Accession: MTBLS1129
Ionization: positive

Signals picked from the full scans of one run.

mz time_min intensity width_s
530.321 7.13 2.4e4 3
273.646 7.13 9.7e3 4
490.331 7.13 8.5e3 4
367.322 7.13 8.3e3 3
385.290 7.13 5.7e3 4
503.241 7.14 5.7e3 4
371.766 7.14 5.3e3 13
221.120 7.14 4.0e3 3
425.266 7.14 2.7e4 3
403.283 7.14 1.0e4 3
413.222 7.15 6.9e3 2
572.368 7.15 3.7e4 6
294.672 7.15 1.9e4 4
311.256 7.15 5.7e3 4
634.335 7.15 5.4e3 3
184.111 7.15 4.7e3 4
237.219 7.15 4.1e3 5
329.269 7.15 3.9e3 4
472.362 7.16 3.9e3 9
427.306 7.17 4.0e3 20
533.279 7.17 1.8e4 3
184.003 7.17 4.5e3 6
413.269 7.18 4.3e3 3
341.305 7.19 2.3e4 11
217.104 7.19 5.7e3 4
586.239 7.19 4.2e3 3
564.261 7.19 2.4e4 8
282.635 7.19 1.8e4 8
582.231 7.19 5.4e3 11
570.277 7.19 4.4e3 4
548.296 7.20 4.6e4 10
509.303 7.20 5.7e3 2
341.179 7.20 1.4e4 3
354.294 7.20 5.0e3 8
359.150 7.20 3.8e3 3
303.232 7.21 4.2e4 3
782.565 7.21 4.9e4 5
780.549 7.21 2.3e4 6
808.581 7.21 1.6e4 5
546.351 7.21 1.3e4 4
